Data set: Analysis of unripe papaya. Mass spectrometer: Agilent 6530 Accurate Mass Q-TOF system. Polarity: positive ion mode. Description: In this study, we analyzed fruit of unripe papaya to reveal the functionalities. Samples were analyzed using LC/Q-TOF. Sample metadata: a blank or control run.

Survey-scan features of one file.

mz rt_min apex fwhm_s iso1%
100.933 1.88 1.3e3 2 -
139.969 1.88 1.9e3 3 -
133.927 1.88 1.6e3 3 -
189.975 1.90 1.6e3 2 -
129.967 1.90 1.3e3 11 -
133.928 1.91 1.4e3 3 -
159.971 1.92 1.6e3 7 -
98.967 1.93 2.0e3 12 -
98.012 1.93 1.8e3 3 -
142.052 1.93 1.7e3 7 -
186.961 1.93 2.0e3 4 -
172.970 1.94 2.4e3 2 -
100.937 1.95 2.0e3 4 -
200.000 1.95 2.5e3 29 -
959.964 1.95 1.9e3 22 -
125.966 1.95 1.3e3 1 -
100.933 1.96 2.3e3 2 -
98.967 1.96 2.0e3 3 -
139.968 1.98 1.9e3 2 -
186.959 1.98 2.0e3 2 -
137.964 1.98 1.7e3 22 -
147.024 1.99 1.3e3 13 -
98.012 1.99 1.7e3 8 -
98.972 1.99 1.5e3 2 -
125.965 2.00 1.5e3 3 -
156.972 2.01 1.9e3 7 -
142.052 2.01 1.5e3 1 -
186.961 2.02 2.2e3 5 -
124.963 2.02 2.1e3 29 -
97.933 2.02 1.3e3 12 -
175.017 2.03 2.2e3 23 -
369.353 2.03 1.2e3 4 -
114.979 2.03 1.9e3 2 -
119.029 2.05 1.3e3 29 -
115.931 2.06 1.3e3 2 -
156.969 2.10 2.1e3 2 -
176.025 2.10 1.4e3 3 -
129.969 2.10 1.7e3 27 -
125.968 2.11 1.4e3 6 -
100.936 2.11 1.8e3 4 -
103.956 2.12 1.8e3 11 -
142.053 2.14 1.6e3 8 -
126.969 2.15 1.6e3 2 -
100.936 2.17 1.8e3 3 -
186.959 2.17 2.3e3 4 -
232.980 2.17 1.9e3 15 -
98.011 2.19 1.8e3 2 -
99.927 2.20 2.4e3 17 -
100.940 2.20 1.6e3 2 -
125.966 2.21 1.4e3 5 -
98.969 2.22 1.6e3 1 -
176.930 2.22 1.4e3 20 -
186.960 2.24 2.4e3 3 -
143.959 2.24 1.6e3 4 -
189.984 2.24 1.3e3 4 -
130.006 2.25 1.9e3 33 -
159.969 2.26 2.0e3 23 -
154.967 2.27 2.1e3 17 -
100.932 2.27 1.9e3 2 -
124.962 2.27 1.8e3 14 -
98.968 2.29 1.7e3 5 -
154.998 2.29 1.4e3 24 -
694.138 2.29 1.2e3 3 -
125.968 2.31 1.8e3 5 -
156.970 2.31 1.8e3 11 -
184.984 2.32 1.5e3 5 -
137.964 2.32 1.3e3 12 -
959.964 2.33 1.9e3 22 -
186.963 2.34 2.3e3 7 -
130.004 2.34 1.5e3 2 -
98.971 2.34 1.4e3 3 -
115.936 2.36 1.2e3 1 -
201.007 2.37 1.3e3 8 -
175.017 2.38 2.2e3 44 -
99.967 2.39 1.8e3 22 -
98.969 2.39 1.6e3 3 -
125.971 2.40 1.3e3 5 -
173.980 2.41 1.4e3 8 -
144.980 2.41 1.2e3 11 -
186.963 2.42 1.8e3 2 -
159.974 2.42 1.5e3 3 -
154.998 2.42 1.6e3 7 -
131.935 2.43 1.8e3 2 -
98.974 2.43 1.5e3 3 -
143.034 2.43 1.3e3 10 -
143.963 2.44 1.4e3 2 -
143.036 2.48 1.4e3 2 -
175.015 2.51 2.0e3 3 -
125.966 2.51 1.4e3 3 -
143.961 2.51 2.3e3 20 -
131.933 2.53 1.9e3 6 -
143.035 2.53 1.4e3 3 -
186.961 2.53 2.2e3 2 -
159.968 2.53 2.1e3 7 -
159.062 2.53 1.4e3 1 -
201.006 2.54 1.3e3 15 -
71.930 2.54 1.3e3 66 -
143.963 2.55 1.5e3 3 -
124.965 2.55 1.3e3 1 -
89.940 2.56 1.9e3 11 -
